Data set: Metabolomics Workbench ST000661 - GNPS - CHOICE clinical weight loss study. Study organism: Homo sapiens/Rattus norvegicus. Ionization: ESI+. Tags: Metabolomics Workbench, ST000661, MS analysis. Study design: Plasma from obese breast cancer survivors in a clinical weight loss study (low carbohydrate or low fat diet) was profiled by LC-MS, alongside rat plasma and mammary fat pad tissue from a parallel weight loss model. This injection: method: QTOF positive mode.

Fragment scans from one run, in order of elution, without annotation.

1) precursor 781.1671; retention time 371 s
peaks <- data.frame(MZ = c(125.0013, 166.0621, 184.0738, 184.8593, 419.2580, 478.3288, 496.3413, 502.3152, 575.4949, 597.4747, 597.4999, 721.4514, 721.4783, 758.5671),
  intensity = c(225, 101, 999, 31, 27, 88, 107, 36, 102, 46, 62, 22, 54, 532))

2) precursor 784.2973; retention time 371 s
peaks <- data.frame(MZ = c(86.0993, 125.0007, 184.0742, 185.0770, 186.0780),
  intensity = c(22, 55, 999, 187, 39))

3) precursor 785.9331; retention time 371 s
peaks <- data.frame(MZ = c(125.0008, 184.0742, 185.0771, 186.0786, 187.0812, 783.0891),
  intensity = c(38, 999, 407, 268, 35, 44))

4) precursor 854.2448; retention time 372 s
peaks <- data.frame(MZ = c(282.0574, 283.0517, 344.0266, 355.0693, 356.0710, 357.0661, 359.0643, 371.1082, 372.1076, 373.0946, 374.1078, 430.0875, 431.0872, 433.0796, 445.1172, 446.1214, 447.1158, 448.1297, 449.1103, 507.1084, 819.2087, 854.2549),
  intensity = c(54, 139, 98, 149, 114, 217, 123, 93, 57, 230, 111, 66, 73, 52, 97, 68, 116, 111, 73, 41, 213, 999))

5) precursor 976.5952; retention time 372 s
peaks <- data.frame(MZ = c(184.0738, 613.4824, 631.4933, 782.5649, 907.6901, 976.5978),
  intensity = c(130, 44, 22, 999, 24, 163))

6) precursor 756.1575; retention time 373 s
peaks <- data.frame(MZ = c(184.0727, 549.4780, 549.5028),
  intensity = c(999, 42, 166))

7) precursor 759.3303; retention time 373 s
peaks <- data.frame(MZ = c(86.0994, 125.0015, 184.0751, 185.0775, 757.1651),
  intensity = c(23, 51, 999, 108, 33))

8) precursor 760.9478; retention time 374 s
peaks <- data.frame(MZ = c(86.0998, 125.0015, 184.0750, 185.0777, 186.0789, 758.1624),
  intensity = c(22, 51, 999, 339, 124, 48))

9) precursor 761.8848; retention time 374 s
peaks <- data.frame(MZ = c(125.0014, 184.0748, 185.0777, 186.0790, 187.0816, 759.1661),
  intensity = c(36, 999, 425, 323, 44, 58))

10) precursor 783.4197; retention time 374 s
peaks <- data.frame(MZ = c(125.0015, 184.0749, 185.0775, 781.0872),
  intensity = c(38, 999, 182, 51))

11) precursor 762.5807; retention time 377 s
peaks <- data.frame(MZ = c(184.0737, 185.0776, 186.0785, 187.0816, 465.3269, 577.5178, 621.4811, 621.5366, 719.4647, 744.5702, 745.5504, 760.1709, 762.5805),
  intensity = c(116, 52, 60, 13, 5, 115, 13, 5, 7, 7, 6, 8, 999))

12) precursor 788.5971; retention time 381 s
peaks <- data.frame(MZ = c(184.0737, 185.0766, 186.0777, 603.5334, 788.5966),
  intensity = c(121, 51, 54, 859, 999))

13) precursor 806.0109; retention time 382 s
peaks <- data.frame(MZ = c(135.1225, 184.0730, 185.0737, 339.2907, 354.3054, 523.3380, 605.5474, 605.5674, 622.4785, 649.4983, 649.5164, 649.5409, 747.5923, 784.5629, 785.5991, 787.6199, 788.6325),
  intensity = c(103, 999, 60, 41, 42, 102, 649, 274, 166, 481, 571, 198, 304, 280, 62, 250, 468))

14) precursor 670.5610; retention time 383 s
peaks <- data.frame(MZ = c(109.1032, 243.2090, 259.2071, 261.2194, 277.2154, 335.2567, 335.2893, 341.3058, 351.2550, 383.3124, 435.3094, 495.4057, 512.4361, 535.4327, 547.4833, 601.5194, 617.5060, 617.5276, 619.5289, 635.5199, 652.5536, 670.5570),
  intensity = c(37, 71, 53, 154, 95, 144, 34, 455, 211, 29, 69, 999, 33, 632, 34, 356, 146, 79, 305, 37, 126, 530))

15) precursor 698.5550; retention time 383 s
peaks <- data.frame(MZ = c(67.0585, 163.1464, 219.2037, 277.2179, 311.2524, 313.2754, 335.2585, 339.2945, 364.2598, 369.3009, 388.2627, 407.2910, 421.2995, 425.2856, 425.2966, 427.3036, 458.2776, 547.7507, 549.4844, 557.4922, 575.4842, 698.5556),
  intensity = c(50, 73, 79, 54, 63, 74, 517, 53, 174, 189, 105, 84, 92, 157, 60, 173, 89, 56, 999, 140, 114, 870))

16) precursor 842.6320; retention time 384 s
peaks <- data.frame(MZ = c(125.0016, 184.0737, 544.3414, 655.5647, 656.5668, 657.5702, 784.5825, 824.6041),
  intensity = c(23, 264, 37, 124, 260, 999, 960, 27))

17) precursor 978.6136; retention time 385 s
peaks <- data.frame(MZ = c(184.0737, 615.4978, 784.5827, 978.6161),
  intensity = c(108, 26, 999, 167))

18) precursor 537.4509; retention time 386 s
peaks <- data.frame(MZ = c(81.0768, 133.1020, 245.2337, 251.2631, 257.2113, 262.2535, 263.2570, 264.2699, 265.2725, 280.2639, 281.2696, 282.2903, 293.2066, 337.2774, 489.4863, 501.4791, 501.5002, 507.4940, 519.4372, 519.4962, 519.5483, 537.4523),
  intensity = c(36, 26, 62, 32, 274, 252, 559, 65, 127, 48, 96, 37, 30, 194, 29, 40, 74, 30, 806, 999, 30, 358))

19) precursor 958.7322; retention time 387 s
peaks <- data.frame(MZ = c(277.2188, 293.2104, 489.3616, 561.3791, 611.4673, 613.4810, 615.4813, 625.5183, 629.4772, 630.4824, 631.4785, 643.4574, 655.5627, 660.4574, 799.5680, 823.6018, 870.6271, 905.6833, 923.6902, 940.7121, 941.7095, 958.7266),
  intensity = c(40, 78, 27, 21, 34, 121, 26, 40, 171, 24, 38, 139, 63, 21, 68, 46, 23, 136, 259, 37, 32, 999))

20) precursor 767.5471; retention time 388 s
peaks <- data.frame(MZ = c(184.0741, 185.0768, 339.2894, 340.2926, 625.5179, 626.5206, 765.1318),
  intensity = c(464, 74, 69, 65, 103, 999, 28))

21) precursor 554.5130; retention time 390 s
peaks <- data.frame(MZ = c(183.1742, 252.2674, 255.1958, 257.2107, 264.2673, 265.2578, 272.2644, 282.2816, 285.2487, 311.2586, 313.2722, 337.2744, 339.2878, 506.4923, 517.8035, 518.4880, 519.4410, 536.5012, 537.4493),
  intensity = c(25, 91, 32, 136, 419, 23, 41, 46, 27, 25, 29, 79, 69, 135, 37, 206, 999, 713, 26))

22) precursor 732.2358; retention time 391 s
peaks <- data.frame(MZ = c(86.0990, 124.9989, 184.0726, 185.0772, 713.5978, 729.2735),
  intensity = c(23, 55, 999, 27, 26, 21))

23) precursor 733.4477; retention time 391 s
peaks <- data.frame(MZ = c(125.0007, 184.0727, 185.0760, 186.0774, 715.6048),
  intensity = c(34, 999, 246, 73, 32))

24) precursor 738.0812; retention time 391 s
peaks <- data.frame(MZ = c(86.1000, 124.9989, 127.0060, 184.0726, 185.0762, 186.0773, 186.0981, 187.0819, 735.2332, 735.2575, 736.5670),
  intensity = c(32, 55, 21, 999, 422, 260, 21, 52, 24, 29, 51))

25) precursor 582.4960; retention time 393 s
peaks <- data.frame(MZ = c(81.0714, 95.0874, 247.2360, 283.2275, 284.2310, 285.2332, 337.2681, 337.2799, 338.2764, 338.3022, 339.2802, 545.4557, 546.4559, 547.4633, 564.5324, 565.4695, 565.4990, 582.4979),
  intensity = c(20, 29, 21, 208, 414, 224, 40, 109, 558, 67, 377, 74, 32, 999, 43, 211, 43, 966))

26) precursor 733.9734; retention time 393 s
peaks <- data.frame(MZ = c(124.9999, 184.0735, 185.0768, 186.0767, 496.3319, 715.5986),
  intensity = c(55, 999, 207, 55, 27, 31))

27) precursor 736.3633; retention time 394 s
peaks <- data.frame(MZ = c(86.0990, 125.0012, 184.0739, 185.0765, 186.0774, 733.2412),
  intensity = c(21, 57, 999, 250, 61, 25))

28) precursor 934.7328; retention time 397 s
peaks <- data.frame(MZ = c(277.2170, 293.2101, 491.4123, 519.3394, 545.3763, 587.4631, 589.4817, 605.4733, 625.4532, 627.4707, 643.4532, 751.5882, 775.5755, 783.6048, 799.6047, 847.6733, 863.6840, 865.6845, 881.6866, 899.6926, 916.7088, 934.7279),
  intensity = c(26, 85, 28, 20, 34, 44, 160, 238, 25, 27, 232, 20, 156, 22, 41, 26, 19, 47, 170, 247, 25, 999))

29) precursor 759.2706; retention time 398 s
peaks <- data.frame(MZ = c(125.0026, 184.0728, 185.0784),
  intensity = c(43, 999, 63))

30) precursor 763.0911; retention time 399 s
peaks <- data.frame(MZ = c(86.0991, 125.0008, 184.0738, 185.0769, 186.0777, 761.5889),
  intensity = c(24, 55, 999, 304, 109, 46))

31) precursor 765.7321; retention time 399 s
peaks <- data.frame(MZ = c(184.0729, 185.0760, 186.0783, 187.0814, 188.0823, 579.5232, 580.5385, 624.4963, 625.5253, 729.5084, 748.5998, 763.1429, 763.2131),
  intensity = c(999, 536, 603, 169, 87, 53, 961, 69, 336, 60, 45, 107, 46))

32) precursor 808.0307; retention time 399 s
peaks <- data.frame(MZ = c(180.0409, 184.0722, 489.3494, 789.6217),
  intensity = c(912, 999, 251, 955))

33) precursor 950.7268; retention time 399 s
peaks <- data.frame(MZ = c(275.2004, 277.2167, 293.2113, 465.3567, 467.3715, 505.3893, 521.3491, 545.3820, 559.3602, 587.4640, 589.4799, 605.4731, 643.4572, 751.5879, 757.5626, 775.5714, 865.6926, 881.6827, 897.6860, 899.6887, 932.7063, 950.7256),
  intensity = c(19, 19, 74, 29, 17, 22, 16, 19, 32, 34, 67, 154, 90, 18, 20, 101, 34, 57, 21, 45, 39, 999))

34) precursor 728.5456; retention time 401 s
peaks <- data.frame(MZ = c(95.0872, 163.1564, 204.1828, 281.2770, 361.2740, 362.2761, 363.2803, 363.3014, 364.2791, 365.2647, 365.2903, 366.2638, 366.2847, 367.2679, 368.2769, 530.5542, 559.5079, 585.5046, 586.5157, 587.5240, 710.5314, 728.5405),
  intensity = c(10, 9, 12, 10, 43, 112, 131, 16, 174, 53, 52, 57, 10, 24, 10, 12, 12, 31, 37, 76, 61, 999))

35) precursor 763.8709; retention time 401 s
peaks <- data.frame(MZ = c(125.0007, 184.0743, 185.0772, 186.0786, 187.0810, 761.1727),
  intensity = c(34, 999, 408, 307, 40, 63))

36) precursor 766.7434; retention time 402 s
peaks <- data.frame(MZ = c(184.0737, 339.2892, 625.5179),
  intensity = c(162, 26, 999))

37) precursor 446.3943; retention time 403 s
peaks <- data.frame(MZ = c(69.0714, 73.0489, 95.0895, 139.0742, 140.0799, 147.0647, 148.0676, 149.1315, 150.1347, 164.1531, 207.0347, 208.0331, 289.2914, 290.3024, 308.3039, 325.9840, 341.0177, 342.0190, 418.3798, 428.3623, 428.3905, 430.0904),
  intensity = c(67, 81, 69, 111, 117, 136, 103, 85, 74, 78, 132, 102, 66, 83, 137, 230, 295, 999, 118, 65, 214, 799))

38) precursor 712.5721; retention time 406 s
peaks <- data.frame(MZ = c(243.2137, 259.2069, 261.2229, 264.2709, 277.2168, 313.2762, 383.3147, 405.2997, 421.2926, 439.3039, 439.3190, 573.4907, 575.5092, 577.5170, 589.4803, 617.5137, 659.5192, 661.5404, 677.5446, 694.5540, 694.5805, 712.5789),
  intensity = c(80, 71, 124, 52, 179, 54, 595, 153, 386, 44, 55, 151, 47, 128, 476, 49, 137, 269, 160, 69, 50, 999))

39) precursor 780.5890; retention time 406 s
peaks <- data.frame(MZ = c(125.0036, 184.0739, 186.0819, 203.1788, 292.3006, 361.2744, 390.2746, 507.3622, 526.3327, 549.4891, 591.4971, 639.5323, 763.6002, 778.1500, 780.5867),
  intensity = c(7, 244, 7, 10, 12, 19, 23, 8, 12, 7, 12, 125, 9, 7, 999))

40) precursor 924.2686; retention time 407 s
peaks <- data.frame(MZ = c(147.0603, 184.0743, 221.0829, 223.0648, 267.0047, 281.0510, 281.0710, 297.0764, 341.0187, 355.0703, 371.1046, 415.0447, 429.0914, 445.1180, 445.1460, 503.1027, 504.3747, 519.1344, 836.6069, 889.2226, 924.2687),
  intensity = c(26, 73, 35, 68, 67, 82, 18, 48, 125, 435, 289, 33, 370, 185, 17, 49, 24, 9, 146, 123, 999))

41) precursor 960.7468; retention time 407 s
peaks <- data.frame(MZ = c(293.2105, 491.3779, 545.3826, 613.4821, 615.4983, 627.4613, 629.4755, 631.4910, 643.4548, 777.6072, 791.6086, 801.5878, 807.6059, 809.6212, 825.6188, 873.6913, 891.7073, 907.6997, 925.7076, 942.7164, 942.7507, 960.7449),
  intensity = c(54, 37, 29, 47, 86, 29, 30, 143, 126, 27, 29, 75, 22, 29, 30, 39, 114, 129, 141, 27, 34, 999))

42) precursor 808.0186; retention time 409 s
peaks <- data.frame(MZ = c(184.0728, 507.3733, 527.3665, 549.4690, 625.5226, 749.5099, 772.6503, 786.5793, 786.6138, 786.6287, 787.6104),
  intensity = c(960, 68, 139, 496, 227, 248, 168, 254, 254, 424, 999))

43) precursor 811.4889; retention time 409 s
peaks <- data.frame(MZ = c(86.0990, 125.0008, 184.0742, 185.0767, 809.0322),
  intensity = c(25, 67, 999, 280, 95))

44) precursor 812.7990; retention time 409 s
peaks <- data.frame(MZ = c(86.0994, 125.0011, 184.0742, 185.0767, 186.0783, 810.0302),
  intensity = c(28, 71, 999, 478, 217, 136))

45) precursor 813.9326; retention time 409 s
peaks <- data.frame(MZ = c(125.0006, 184.0743, 185.0770, 186.0783, 187.0811, 811.0306),
  intensity = c(35, 999, 403, 264, 30, 62))

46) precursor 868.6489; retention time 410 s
peaks <- data.frame(MZ = c(184.0741, 603.5276, 683.5807, 810.5934, 850.6213, 868.6520),
  intensity = c(177, 46, 22, 999, 21, 248))

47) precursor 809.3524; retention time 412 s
peaks <- data.frame(MZ = c(124.9997, 146.9829, 184.0738, 185.0744, 604.5363, 625.5121, 626.5190, 749.4958, 749.5225, 750.5079, 786.5912, 787.4541, 788.6084, 789.6268, 791.6298, 807.0660),
  intensity = c(57, 98, 999, 72, 50, 100, 183, 123, 21, 379, 48, 21, 60, 29, 50, 22))

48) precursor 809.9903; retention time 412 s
peaks <- data.frame(MZ = c(125.0006, 184.0737, 604.5417, 626.5226, 750.5068, 791.6417),
  intensity = c(26, 999, 26, 53, 80, 50))

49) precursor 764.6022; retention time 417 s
peaks <- data.frame(MZ = c(137.0609, 184.0748, 361.2730, 378.2779, 387.2891, 404.2912, 435.3488, 449.3252, 473.3235, 484.3620, 508.3612, 575.5023, 579.5305, 597.4886, 603.5302, 613.4822, 623.5448, 711.5531, 713.5688, 729.5631, 746.5903, 764.6004),
  intensity = c(17, 27, 31, 35, 86, 21, 31, 55, 51, 19, 22, 768, 30, 17, 189, 30, 30, 30, 30, 78, 386, 999))

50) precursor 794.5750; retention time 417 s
peaks <- data.frame(MZ = c(184.0742, 653.5491),
  intensity = c(369, 999))

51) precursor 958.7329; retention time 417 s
peaks <- data.frame(MZ = c(277.2163, 293.2120, 491.3713, 529.3887, 597.4885, 613.4800, 627.4590, 629.4758, 631.4925, 641.4449, 643.4549, 659.4505, 783.5737, 807.6116, 823.6064, 889.6874, 905.6813, 907.7000, 923.6957, 940.7159, 941.7037, 958.7295),
  intensity = c(29, 203, 18, 24, 41, 111, 80, 133, 446, 17, 68, 313, 26, 18, 27, 106, 45, 102, 332, 32, 87, 999))

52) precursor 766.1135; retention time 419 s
peaks <- data.frame(MZ = c(83.0885, 119.0887, 184.0744, 339.2921, 362.2808, 388.2979, 575.4970, 576.5082, 624.5563, 627.5423, 628.5303, 714.5734, 745.5490, 747.6047),
  intensity = c(61, 110, 30, 165, 43, 309, 54, 999, 448, 168, 225, 120, 184, 613))

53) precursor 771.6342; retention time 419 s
peaks <- data.frame(MZ = c(184.0744, 341.3060, 342.3099, 343.3130, 627.5341, 628.5372, 629.5414, 630.5455),
  intensity = c(138, 55, 45, 47, 81, 210, 189, 999))

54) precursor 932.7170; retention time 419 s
peaks <- data.frame(MZ = c(275.2017, 293.2112, 367.2467, 573.4828, 587.4693, 603.4600, 605.4770, 625.4520, 627.4620, 641.4383, 659.4509, 763.5814, 845.6618, 847.6771, 861.6666, 863.6699, 879.6791, 881.6919, 896.6753, 897.6785, 915.6904, 932.7158),
  intensity = c(16, 140, 13, 16, 25, 21, 312, 11, 16, 26, 234, 13, 13, 19, 12, 37, 41, 21, 11, 214, 51, 999))

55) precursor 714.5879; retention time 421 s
peaks <- data.frame(MZ = c(263.2378, 279.2304, 293.2895, 313.2751, 325.2775, 337.2739, 376.2588, 378.2781, 383.3158, 407.3152, 411.3410, 413.2968, 423.3096, 441.3233, 549.4842, 551.5019, 565.5168, 573.5204, 575.5016, 591.5049, 696.5577, 714.5773),
  intensity = c(49, 23, 28, 41, 21, 326, 29, 155, 313, 183, 22, 33, 102, 180, 32, 291, 25, 96, 159, 124, 28, 999))

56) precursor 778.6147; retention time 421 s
peaks <- data.frame(MZ = c(184.0736, 199.0949, 337.2685, 387.2887, 388.2917, 389.2955, 390.2772, 391.2797, 392.2840, 479.3347, 481.3491, 481.3759, 522.3500, 575.4977, 599.4988, 601.5159, 603.5273, 605.5413, 637.5513, 743.5785, 760.5986, 761.5833),
  intensity = c(449, 146, 93, 504, 951, 671, 302, 485, 243, 460, 310, 80, 117, 103, 115, 462, 128, 151, 999, 551, 518, 291))

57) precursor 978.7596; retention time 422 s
peaks <- data.frame(MZ = c(277.2172, 293.2121, 339.2887, 493.3885, 533.4193, 561.3800, 599.5036, 611.4672, 615.4979, 627.4605, 631.4933, 769.5958, 779.6193, 785.5910, 793.6332, 809.6299, 875.7101, 891.7056, 893.7214, 909.7150, 960.7504, 978.7587),
  intensity = c(34, 34, 31, 68, 42, 33, 47, 50, 130, 53, 37, 66, 62, 47, 43, 66, 61, 38, 186, 75, 168, 999))

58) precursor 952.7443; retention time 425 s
peaks <- data.frame(MZ = c(277.2175, 313.2746, 467.3711, 505.3506, 521.3471, 573.4843, 589.4820, 605.4747, 611.4653, 627.4616, 743.5786, 753.6003, 759.5746, 767.6165, 783.6082, 794.6089, 849.6908, 865.6872, 867.7043, 883.7006, 934.7287, 952.7404),
  intensity = c(36, 29, 123, 29, 22, 40, 116, 39, 44, 51, 34, 71, 35, 46, 32, 47, 51, 32, 132, 78, 133, 999))

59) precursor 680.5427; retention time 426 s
peaks <- data.frame(MZ = c(81.0740, 245.2309, 263.2399, 381.2724, 383.2793, 391.2789, 407.2827, 409.2946, 412.3084, 421.2950, 435.3132, 437.3236, 463.3331, 495.4416, 521.4566, 522.4614, 547.4704, 606.4462, 645.5269, 662.4615, 663.5131, 680.5430),
  intensity = c(13, 15, 50, 37, 206, 38, 17, 68, 17, 13, 260, 59, 14, 35, 67, 52, 574, 16, 16, 16, 41, 999))

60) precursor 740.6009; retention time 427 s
peaks <- data.frame(MZ = c(261.2206, 277.2172, 313.2717, 363.2881, 378.2757, 409.3330, 411.3484, 441.3169, 449.3188, 467.3375, 477.3539, 495.3669, 505.3871, 523.4759, 533.4155, 577.5177, 589.4864, 599.5038, 601.5236, 689.5684, 705.5623, 740.5955),
  intensity = c(35, 30, 38, 88, 43, 77, 124, 64, 30, 137, 39, 60, 26, 48, 33, 168, 32, 95, 36, 62, 46, 999))

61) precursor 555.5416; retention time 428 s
peaks <- data.frame(MZ = c(253.2727, 264.2687, 265.2714, 266.2750, 267.2778, 282.2819, 283.2867, 284.2891, 507.5183, 519.5142, 535.5277, 536.5329, 537.5334, 555.5347),
  intensity = c(60, 174, 361, 306, 146, 29, 109, 54, 49, 197, 80, 30, 999, 67))

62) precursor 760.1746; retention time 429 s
peaks <- data.frame(MZ = c(86.0987, 125.0009, 184.0739, 741.6269, 757.2214),
  intensity = c(25, 39, 999, 26, 23))

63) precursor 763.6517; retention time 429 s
peaks <- data.frame(MZ = c(86.0989, 125.0006, 184.0741, 185.0766, 761.1838),
  intensity = c(28, 69, 999, 352, 110))
